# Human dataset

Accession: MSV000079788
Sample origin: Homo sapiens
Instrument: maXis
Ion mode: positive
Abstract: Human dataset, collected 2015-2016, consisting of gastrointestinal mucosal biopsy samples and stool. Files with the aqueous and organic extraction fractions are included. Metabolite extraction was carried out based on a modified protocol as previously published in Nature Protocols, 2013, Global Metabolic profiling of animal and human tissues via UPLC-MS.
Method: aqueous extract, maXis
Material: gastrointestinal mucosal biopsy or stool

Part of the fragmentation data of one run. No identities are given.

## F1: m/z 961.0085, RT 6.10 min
133.0526 (100) 177.0678 (72) 124.0492 (33) 146.0565 (28)
102.0414 (27) 221.0827 (21) 155.0598 (21) 168.0650 (11)
175.0524 (11) 199.0755 (10) 117.0614 (9) 265.0986 (8)
131.0372 (8) 113.0308 (6) 134.0556 (6) 190.0720 (6)
243.0901 (6) 309.1122 (5) 178.0713 (5) 219.0675 (5)
159.0616 (4) 161.0764 (4) 115.0459 (3)

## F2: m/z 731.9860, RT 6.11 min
133.0482 (100) 102.0383 (58) 124.0451 (51) 177.0618 (49)
146.0517 (26) 155.0542 (17) 221.0750 (9) 117.0573 (7)
131.0328 (6) 134.0507 (6) 168.0584 (6) 175.0459 (6)
199.0679 (5) 113.0273 (5) 111.0404 (4) 159.0565 (4)
115.0424 (3) 178.0641 (3)

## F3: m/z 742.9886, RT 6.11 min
133.0484 (100) 177.0619 (59) 102.0383 (47) 124.0452 (45)
146.0518 (34) 155.0544 (26) 221.0753 (10) 168.0585 (10)
175.0461 (8) 117.0571 (7) 131.0322 (7) 134.0504 (6)
199.0683 (6) 178.0647 (5) 113.0267 (4) 159.0554 (4)
111.0406 (4) 265.0887 (3) 115.0419 (3) 190.0655 (3)

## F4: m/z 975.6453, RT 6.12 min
133.0476 (100) 177.0614 (63) 124.0450 (31) 102.0377 (27)
146.0514 (27) 155.0541 (24) 221.0748 (20) 168.0584 (12)
175.0459 (11) 199.0687 (11) 131.0324 (9) 134.0501 (9)
117.0569 (7) 159.0558 (6) 113.0268 (6) 265.0877 (5)
243.0822 (5) 219.0585 (5) 178.0637 (5) 190.0655 (5)
309.1017 (4) 161.0706 (4) 353.1168 (4) 212.0724 (4)
115.0417 (3)

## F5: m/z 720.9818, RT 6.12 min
133.0476 (100) 102.0376 (65) 177.0614 (61) 124.0447 (48)
146.0510 (39) 155.0537 (31) 221.0749 (15) 134.0504 (13)
113.0261 (12) 168.0576 (11) 199.0675 (10) 111.0399 (8)
117.0574 (8) 131.0321 (6) 175.0450 (6) 115.0411 (4)
125.0456 (4) 178.0656 (4) 142.0491 (3) 159.0559 (3)

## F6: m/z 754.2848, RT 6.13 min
133.0998 (100) 177.1305 (59) 102.0778 (51) 124.0932 (48)
146.1085 (36) 155.1147 (23) 168.1234 (10) 221.1609 (10)
131.0832 (7) 134.1029 (7) 199.1453 (7) 117.1028 (6)
175.1138 (6) 113.0707 (5) 178.1335 (5) 111.0836 (4)
159.1174 (4)

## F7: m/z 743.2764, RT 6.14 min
133.0991 (100) 177.1298 (49) 102.0774 (45) 124.0926 (38)
146.1082 (26) 155.1143 (23) 168.1230 (9) 175.1133 (8)
221.1609 (8) 131.0828 (7) 134.1028 (6) 199.1461 (6)
117.1021 (6) 111.0833 (6) 113.0705 (4) 159.1172 (4)
115.0874 (3)

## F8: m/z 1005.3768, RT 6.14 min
133.0994 (100) 177.1301 (69) 124.0925 (32) 102.0773 (27)
146.1083 (25) 155.1144 (21) 221.1607 (18) 175.1138 (13)
168.1238 (12) 199.1446 (10) 131.0833 (8) 117.1023 (7)
134.1024 (6) 265.1913 (6) 190.1387 (6) 178.1328 (6)
219.1444 (5) 113.0707 (5) 159.1175 (4) 309.2232 (4)
243.1753 (4) 161.1334 (4)

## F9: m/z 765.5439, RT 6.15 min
133.0998 (100) 177.1304 (58) 102.0777 (52) 124.0932 (45)
146.1083 (30) 155.1147 (22) 221.1609 (12) 168.1236 (9)
199.1453 (8) 175.1142 (7) 131.0834 (7) 117.1027 (7)
134.1029 (6) 178.1333 (5) 113.0708 (5) 190.1392 (4)
111.0835 (4) 159.1174 (4)

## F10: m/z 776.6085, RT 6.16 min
133.1528 (100) 177.2009 (59) 124.1424 (45) 102.1185 (44)
146.1665 (33) 155.1763 (27) 221.2490 (13) 168.1905 (9)
175.1835 (8) 134.1559 (7) 199.2245 (7) 117.1490 (7)
131.1351 (7) 178.2042 (4) 190.2142 (4) 113.1157 (4)
159.1806 (4) 265.2970 (3) 219.2324 (3)

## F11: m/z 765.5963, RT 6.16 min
133.1521 (100) 177.2004 (59) 102.1180 (48) 124.1421 (44)
146.1662 (35) 155.1760 (22) 168.1906 (12) 221.2486 (9)
117.1493 (8) 134.1557 (7) 175.1837 (7) 199.2236 (7)
131.1355 (6) 113.1156 (5) 111.1276 (5) 190.2153 (5)
115.1332 (4) 159.1800 (4)

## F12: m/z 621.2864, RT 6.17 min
133.1523 (100) 102.1181 (60) 124.1424 (45) 177.2005 (45)
146.1662 (24) 155.1761 (19) 221.2486 (7) 168.1902 (6)
131.1352 (6) 117.1491 (6) 111.1280 (5) 134.1557 (5)
175.1838 (4) 159.1809 (4) 178.2040 (4) 113.1158 (4)
115.1317 (3) 199.2243 (3)

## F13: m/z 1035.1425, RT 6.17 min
133.1523 (100) 177.2005 (66) 124.1421 (29) 146.1664 (28)
155.1761 (23) 102.1178 (22) 221.2487 (19) 175.1836 (14)
168.1905 (13) 131.1351 (11) 199.2237 (10) 265.2965 (10)
117.1486 (9) 113.1152 (8) 161.1970 (7) 134.1556 (6)
190.2150 (6) 219.2319 (5) 159.1806 (5) 178.2033 (5)
243.2726 (4) 212.2376 (3) 309.3455 (3) 353.3937 (3)

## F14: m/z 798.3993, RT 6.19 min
133.1137 (100) 177.1491 (59) 102.0884 (47) 124.1062 (43)
146.1236 (33) 155.1309 (22) 221.1840 (13) 168.1412 (9)
175.1326 (9) 199.1664 (8) 117.1149 (7) 134.1165 (7)
131.0970 (6) 178.1522 (4) 113.0827 (4) 159.1339 (3)
190.1588 (3) 265.2192 (3) 111.0954 (3)

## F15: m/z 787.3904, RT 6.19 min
133.1134 (100) 177.1487 (51) 102.0882 (46) 124.1059 (43)
146.1237 (32) 155.1306 (23) 221.1838 (12) 168.1407 (11)
199.1662 (8) 175.1324 (7) 117.1151 (7) 134.1168 (6)
131.0971 (6) 113.0826 (5) 178.1525 (5) 111.0950 (4)
115.0983 (3) 159.1349 (3) 265.2199 (3)

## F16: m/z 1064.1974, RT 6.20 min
133.1132 (100) 177.1486 (66) 124.1057 (27) 146.1232 (24)
102.0880 (22) 221.1837 (18) 155.1305 (18) 175.1325 (13)
168.1411 (11) 199.1664 (10) 265.2195 (9) 131.0968 (9)
117.1144 (9) 219.1674 (7) 190.1593 (6) 113.0827 (6)
134.1162 (6) 159.1343 (5) 309.2534 (5) 178.1519 (4)
161.1499 (4) 243.2015 (4) 115.0981 (4) 353.2907 (3)

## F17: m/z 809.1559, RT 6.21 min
133.0722 (100) 177.0937 (58) 102.0567 (44) 124.0674 (42)
146.0781 (30) 155.0823 (20) 221.1150 (11) 168.0886 (9)
134.0747 (8) 175.0779 (7) 117.0785 (7) 131.0563 (7)
199.1041 (7) 113.0477 (5) 178.0962 (4) 159.0847 (4)
265.1366 (4) 190.0999 (4) 115.0629 (4) 111.0605 (3)

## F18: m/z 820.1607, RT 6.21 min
133.0722 (100) 177.0939 (59) 124.0675 (45) 102.0567 (42)
146.0783 (34) 155.0825 (27) 221.1153 (14) 168.0888 (13)
175.0777 (9) 117.0784 (8) 199.1039 (7) 131.0562 (7)
134.0749 (6) 113.0474 (5) 178.0964 (5) 159.0844 (5)
190.0997 (4) 265.1362 (3) 115.0629 (3)

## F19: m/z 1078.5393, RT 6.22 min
133.0717 (100) 177.0936 (64) 124.0669 (28) 146.0777 (27)
102.0561 (20) 221.1152 (20) 155.0822 (17) 175.0780 (12)
168.0887 (11) 117.0782 (9) 131.0563 (8) 199.1038 (7)
265.1369 (7) 113.0472 (7) 134.0746 (6) 219.0993 (6)
190.0998 (6) 159.0840 (5) 178.0963 (5) 309.1570 (4)
161.0996 (4) 243.1257 (4) 115.0621 (3) 353.1804 (3)
157.0689 (3)

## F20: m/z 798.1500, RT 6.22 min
133.0715 (100) 102.0560 (48) 177.0928 (45) 124.0668 (37)
146.0774 (29) 155.0820 (23) 199.1038 (11) 134.0735 (11)
175.0776 (10) 221.1145 (8) 178.0961 (7) 168.0890 (7)
115.0618 (6) 117.0775 (5) 131.0559 (5) 113.0475 (4)
159.0836 (4) 190.0982 (4) 265.1375 (4)

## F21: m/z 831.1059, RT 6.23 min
133.0625 (100) 177.0809 (60) 124.0584 (45) 102.0492 (43)
146.0676 (31) 155.0710 (24) 221.0989 (14) 168.0767 (10)
199.0898 (8) 175.0653 (8) 131.0465 (8) 117.0700 (7)
134.0652 (6) 178.0833 (5) 113.0390 (4) 159.0726 (4)
265.1177 (4) 190.0865 (4) 219.0831 (4) 111.0524 (3)

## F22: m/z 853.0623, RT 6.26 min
133.0543 (100) 177.0700 (61) 124.0507 (47) 102.0429 (43)
146.0583 (35) 155.0615 (24) 221.0852 (14) 168.0660 (12)
175.0540 (9) 199.0772 (9) 117.0624 (8) 131.0385 (8)
159.0629 (5) 134.0568 (5) 178.0723 (5) 190.0739 (5)
113.0324 (5) 219.0698 (4) 265.1008 (4) 111.0453 (4)
115.0472 (3)

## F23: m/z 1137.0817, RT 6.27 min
133.0540 (100) 177.0696 (66) 124.0502 (25) 146.0581 (20)
221.0848 (20) 102.0424 (17) 155.0612 (14) 175.0542 (13)
168.0659 (11) 131.0385 (9) 117.0625 (9) 265.1007 (8)
199.0769 (8) 134.0567 (7) 161.0781 (6) 113.0319 (6)
219.0703 (6) 190.0743 (5) 243.0923 (5) 309.1156 (5)
353.1313 (4) 159.0627 (4) 178.0724 (4) 212.0821 (4)
115.0478 (4) 397.1450 (3) 201.0630 (3)

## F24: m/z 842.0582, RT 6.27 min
133.0536 (100) 177.0693 (52) 102.0422 (47) 124.0504 (45)
146.0581 (35) 155.0613 (22) 168.0662 (15) 221.0853 (13)
131.0377 (9) 117.0620 (9) 134.0558 (8) 175.0551 (8)
199.0772 (7) 190.0728 (6) 113.0314 (6) 265.0998 (5)
178.0724 (5) 159.0643 (4) 115.0475 (4) 219.0702 (3)
161.0787 (3)

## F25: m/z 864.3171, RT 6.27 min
133.0539 (100) 177.0697 (62) 124.0505 (40) 102.0427 (39)
146.0582 (31) 155.0614 (22) 221.0852 (14) 168.0663 (12)
199.0773 (9) 175.0541 (9) 117.0624 (8) 131.0382 (7)
134.0568 (6) 190.0739 (5) 113.0320 (5) 178.0724 (4)
265.1006 (4) 159.0632 (4) 111.0453 (3) 115.0467 (3)

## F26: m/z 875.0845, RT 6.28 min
133.0564 (100) 177.0728 (62) 124.0526 (42) 102.0444 (38)
146.0609 (35) 155.0640 (25) 221.0891 (14) 168.0690 (12)
131.0408 (9) 199.0807 (9) 175.0573 (9) 117.0648 (7)
134.0591 (6) 113.0339 (5) 159.0656 (5) 190.0772 (5)
265.1054 (4) 178.0756 (4) 219.0736 (4) 111.0472 (3)

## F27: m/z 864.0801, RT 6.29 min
133.0558 (100) 177.0724 (58) 102.0442 (41) 124.0522 (40)
146.0604 (33) 155.0638 (26) 168.0688 (13) 221.0887 (12)
117.0639 (8) 199.0801 (8) 175.0572 (8) 131.0410 (8)
134.0582 (7) 113.0336 (5) 159.0657 (5) 265.1050 (5)
190.0773 (4) 178.0758 (4) 115.0499 (3) 219.0738 (3)
111.0473 (3) 243.0944 (3)

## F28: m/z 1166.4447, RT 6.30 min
133.0562 (100) 177.0725 (67) 124.0523 (25) 146.0604 (21)
221.0890 (17) 102.0441 (17) 155.0640 (15) 175.0565 (15)
168.0686 (13) 131.0405 (13) 199.0798 (11) 117.0645 (10)
265.1052 (10) 219.0734 (7) 159.0658 (7) 113.0343 (7)
134.0588 (6) 161.0807 (6) 190.0771 (6) 178.0753 (5)
309.1221 (5) 243.0972 (5) 115.0492 (4) 157.0495 (4)
353.1392 (4) 212.0858 (3) 201.0659 (3)

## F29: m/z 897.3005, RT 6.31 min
133.0501 (100) 177.0643 (63) 124.0468 (42) 102.0396 (36)
146.0537 (33) 155.0566 (21) 221.0784 (17) 168.0609 (13)
199.0714 (10) 175.0488 (9) 131.0347 (8) 117.0591 (8)
134.0527 (7) 113.0285 (5) 265.0929 (5) 190.0683 (5)
178.0665 (5) 159.0582 (4) 219.0633 (3)

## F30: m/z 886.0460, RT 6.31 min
133.0496 (100) 177.0641 (56) 124.0465 (39) 102.0393 (36)
146.0536 (33) 155.0565 (19) 168.0605 (13) 221.0782 (12)
117.0589 (9) 131.0344 (9) 175.0487 (8) 199.0702 (7)
134.0526 (7) 159.0580 (5) 265.0929 (5) 190.0685 (4)
178.0661 (4) 113.0284 (4) 115.0438 (3)

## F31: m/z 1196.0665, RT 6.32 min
133.0496 (100) 177.0638 (73) 221.0779 (25) 124.0466 (23)
146.0539 (21) 175.0484 (18) 102.0391 (17) 155.0561 (15)
131.0339 (12) 168.0605 (11) 117.0584 (11) 113.0286 (10)
265.0921 (9) 199.0706 (9) 219.0627 (9) 190.0677 (8)
134.0526 (8) 178.0663 (7) 159.0579 (7) 309.1067 (6)
157.0430 (5) 243.0850 (5) 353.1211 (4) 161.0726 (4)
115.0427 (3)

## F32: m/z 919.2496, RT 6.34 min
133.0417 (100) 177.0531 (62) 102.0331 (38) 124.0389 (37)
146.0446 (29) 155.0469 (21) 221.0643 (18) 168.0504 (14)
175.0376 (10) 117.0515 (9) 131.0260 (8) 199.0579 (8)
113.0214 (5) 265.0754 (5) 134.0443 (5) 190.0562 (5)
159.0479 (5) 178.0558 (4) 243.0696 (4) 219.0495 (4)

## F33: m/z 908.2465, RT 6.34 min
133.0410 (100) 177.0529 (68) 124.0385 (47) 146.0443 (38)
102.0327 (36) 155.0468 (26) 221.0642 (17) 199.0582 (13)
168.0501 (13) 175.0366 (11) 131.0256 (8) 117.0513 (8)
113.0214 (8) 134.0448 (6) 265.0761 (6) 190.0557 (6)
178.0560 (5) 159.0480 (5) 219.0486 (4) 111.0344 (4)
243.0688 (4) 212.0617 (4) 161.0621 (4)

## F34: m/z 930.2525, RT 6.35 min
133.0415 (100) 177.0530 (65) 124.0388 (36) 102.0331 (34)
146.0443 (31) 155.0467 (19) 221.0642 (17) 168.0504 (13)
175.0376 (10) 131.0261 (9) 199.0582 (9) 117.0515 (7)
190.0550 (7) 134.0437 (6) 178.0552 (5) 113.0214 (5)
265.0757 (5) 159.0479 (4) 219.0494 (3)

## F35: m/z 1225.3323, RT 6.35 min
133.0412 (100) 177.0528 (74) 221.0640 (24) 124.0389 (22)
102.0325 (20) 146.0447 (19) 175.0377 (16) 117.0514 (13)
155.0469 (13) 131.0258 (12) 168.0501 (12) 265.0746 (11)
199.0585 (9) 309.0871 (9) 134.0439 (8) 219.0499 (8)
159.0474 (7) 161.0640 (7) 178.0553 (6) 353.0993 (6)
190.0559 (6) 113.0212 (6) 243.0704 (4) 157.0331 (4)
222.0684 (4) 201.0447 (4)

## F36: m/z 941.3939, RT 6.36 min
133.0612 (100) 177.0790 (62) 124.0571 (38) 102.0481 (36)
146.0659 (31) 155.0694 (19) 221.0964 (17) 168.0747 (12)
175.0634 (11) 199.0880 (9) 131.0454 (9) 117.0686 (8)
134.0638 (7) 265.1144 (6) 113.0381 (6) 190.0839 (6)
178.0818 (5) 159.0714 (5) 219.0814 (4) 161.0861 (4)
243.1062 (3) 309.1339 (3)

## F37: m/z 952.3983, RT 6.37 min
133.0610 (100) 177.0789 (65) 124.0570 (33) 102.0480 (29)
146.0661 (28) 221.0969 (18) 155.0694 (18) 168.0750 (13)
175.0635 (11) 199.0878 (8) 117.0685 (8) 131.0449 (7)
134.0639 (7) 265.1149 (7) 159.0715 (5) 113.0381 (5)
190.0838 (5) 219.0815 (4) 161.0868 (4) 178.0826 (4)
309.1323 (4) 243.1049 (4)

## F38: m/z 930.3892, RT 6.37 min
133.0606 (100) 177.0786 (70) 124.0568 (40) 102.0474 (32)
146.0655 (28) 155.0697 (20) 168.0745 (20) 221.0966 (14)
175.0624 (11) 131.0447 (11) 199.0872 (9) 117.0687 (9)
178.0808 (7) 190.0836 (6) 134.0629 (6) 159.0710 (6)
265.1151 (6) 113.0382 (5) 111.0520 (5) 161.0857 (4)
201.0734 (4) 115.0524 (4) 243.1064 (4) 219.0802 (3)

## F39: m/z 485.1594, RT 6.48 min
133.0483 (100) 102.0387 (51) 177.0615 (50) 146.0524 (48)
124.0460 (37) 155.0553 (15) 152.0166 (15) 146.9959 (14)
117.0567 (14) 174.0228 (13) 166.0462 (12) 168.0573 (11)
196.0307 (10) 115.0419 (9) 481.1223 (9) 137.0295 (9)
117.0038 (9) 199.0736 (9) 425.1026 (8) 165.0208 (8)
111.0411 (8) 277.0141 (8) 161.0177 (8) 337.0822 (8)
321.0238 (7) 134.0531 (7) 381.0977 (7) 393.0978 (7)

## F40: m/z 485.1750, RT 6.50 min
133.0526 (100) 124.0496 (53) 102.0414 (52) 139.0176 (38)
177.0673 (35) 131.0343 (26) 196.0370 (20) 155.0612 (20)
117.0617 (18) 146.0573 (18) 115.0476 (16) 159.0648 (15)
130.0125 (15) 161.0193 (14) 174.0283 (14) 175.0487 (13)
138.9978 (13) 152.0229 (13) 182.0096 (12) 393.1263 (12)
190.0736 (12) 240.0459 (11) 437.1261 (11) 251.0143 (11)
481.1439 (10) 277.0295 (10) 209.0524 (10) 221.0823 (10)

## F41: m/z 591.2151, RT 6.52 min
133.0535 (100) 177.0684 (92) 124.0501 (51) 102.0431 (50)
146.0565 (38) 144.0422 (38) 168.0667 (34) 221.0832 (32)
166.0493 (24) 155.0593 (21) 218.0439 (19) 196.0390 (18)
207.0023 (17) 233.0123 (16) 240.0540 (15) 160.0041 (15)
174.0293 (15) 147.0022 (15) 277.0285 (14) 182.0131 (13)
137.9979 (13) 131.0353 (13) 117.0622 (12) 188.0561 (12)
132.0690 (12) 309.1127 (12) 375.1081 (12) 481.1508 (12)

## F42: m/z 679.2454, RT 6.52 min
133.0530 (100) 177.0684 (92) 144.0412 (47) 146.0588 (43)
124.0496 (42) 102.0420 (41) 166.0489 (40) 210.0643 (28)
188.0568 (26) 168.0651 (26) 221.0846 (21) 155.0605 (16)
182.0142 (14) 132.0697 (13) 262.0598 (13) 137.9985 (13)
160.0056 (13) 277.0262 (12) 131.0374 (11) 117.0622 (11)
284.0700 (11) 233.0134 (11) 349.0959 (11) 134.0560 (10)
196.0373 (10) 175.0535 (10) 287.0763 (10) 232.0732 (10)

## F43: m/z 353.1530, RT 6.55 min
262.0436 (100) 261.0341 (25) 184.0107 (17) 185.0172 (16)
263.0469 (13) 183.0035 (13) 107.9931 (7) 294.0301 (7)
91.0372 (5) 152.0319 (4) 186.0222 (4) 146.1014 (4)
92.0356 (3) 292.2087 (3) 219.1392 (3) 209.0485 (3)
285.1308 (3) 201.0081 (3) 185.0432 (3) 235.0167 (3)

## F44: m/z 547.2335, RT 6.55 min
133.0618 (100) 124.0580 (43) 102.0486 (41) 146.0668 (38)
177.0797 (37) 174.0415 (29) 137.0354 (22) 131.0357 (21)
221.0970 (21) 218.0606 (18) 155.0704 (18) 196.0476 (16)
119.0150 (15) 204.0355 (14) 277.0479 (13) 144.0517 (12)
226.0446 (11) 507.1850 (11) 147.0096 (11) 525.1964 (10)
188.0714 (10) 113.0386 (10) 207.0149 (10) 138.0066 (9)
271.0759 (9) 111.0507 (9) 161.0354 (9) 435.1491 (9)

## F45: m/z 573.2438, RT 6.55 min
133.0616 (100) 102.0484 (55) 177.0797 (49) 124.0580 (42)
146.0668 (29) 155.0699 (15) 168.0775 (10) 144.0499 (9)
221.0984 (8) 175.0633 (8) 111.0524 (6) 178.0814 (6)
199.0909 (6) 393.1356 (5) 138.0055 (5) 134.0656 (5)
437.1563 (5) 481.1720 (4) 232.0886 (4) 166.0607 (4)
190.0862 (4) 159.0727 (4) 117.0710 (4) 210.0771 (4)
525.1890 (3) 188.0676 (3) 196.0502 (3) 147.0707 (3)

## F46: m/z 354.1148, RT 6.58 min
262.0655 (100) 354.1153 (64) 261.0577 (26) 263.0684 (21)
185.0327 (18) 183.0188 (16) 108.0023 (10) 91.0448 (9)
184.0248 (9) 294.0517 (7) 186.0364 (3) 106.9934 (3)

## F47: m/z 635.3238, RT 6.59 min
133.0728 (100) 177.0951 (82) 102.0567 (42) 124.0685 (39)
166.0737 (39) 221.1163 (38) 146.0799 (29) 144.0618 (29)
188.0845 (19) 155.0832 (17) 277.0689 (17) 233.0484 (16)
134.0749 (15) 210.0941 (13) 254.1172 (13) 284.1143 (13)
175.0781 (13) 160.0315 (11) 232.1062 (11) 182.0407 (11)
243.0965 (11) 113.0481 (10) 147.0237 (10) 393.1736 (10)
204.0494 (9) 287.1230 (9) 240.0882 (9) 375.1613 (9)

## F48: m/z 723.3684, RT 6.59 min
133.0727 (100) 177.0954 (77) 144.0618 (53) 166.0731 (47)
146.0798 (36) 210.0950 (34) 221.1159 (34) 188.0852 (33)
232.1068 (28) 124.0680 (27) 102.0569 (19) 175.0774 (15)
284.1133 (14) 118.0758 (13) 134.0734 (13) 160.0295 (13)
168.0911 (13) 113.0481 (12) 143.0512 (12) 199.0756 (11)
155.0833 (10) 245.1118 (9) 243.1000 (9) 165.0675 (9)
714.8259 (9) 89.0512 (9) 551.2531 (8) 309.1601 (8)

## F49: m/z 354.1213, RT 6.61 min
262.0700 (100) 354.1212 (63) 185.0370 (20) 263.0728 (19)
261.0621 (19) 91.0457 (18) 183.0213 (16) 108.0040 (14)
184.0290 (9) 294.0558 (9) 264.0778 (5) 106.9952 (4)

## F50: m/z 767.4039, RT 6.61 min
133.0753 (100) 129.0907 (52) 177.0985 (44) 144.0643 (36)
146.0818 (29) 124.0709 (28) 210.1029 (28) 166.0751 (26)
180.0899 (23) 157.0776 (23) 190.1066 (21) 218.0829 (19)
117.0823 (18) 229.0990 (18) 419.1858 (17) 110.0606 (17)
115.0662 (17) 120.0698 (17) 265.1197 (17) 155.0843 (16)
102.0594 (16) 216.0856 (16) 689.8160 (15) 169.1221 (15)
200.0874 (15) 147.0247 (15) 201.1046 (14) 421.1812 (14)

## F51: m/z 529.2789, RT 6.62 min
133.0757 (100) 233.0509 (80) 124.0687 (61) 160.0362 (55)
177.0993 (46) 102.0594 (45) 166.0752 (41) 146.0808 (40)
168.0931 (40) 139.0390 (35) 152.0483 (33) 218.0787 (32)
144.0646 (31) 182.0406 (29) 138.0203 (28) 251.0608 (28)
178.1042 (28) 117.0806 (25) 188.0872 (25) 187.0684 (25)
134.0827 (24) 189.0295 (23) 113.0513 (22) 204.0545 (22)
491.2280 (22) 241.1129 (18) 481.2268 (18) 115.0683 (18)
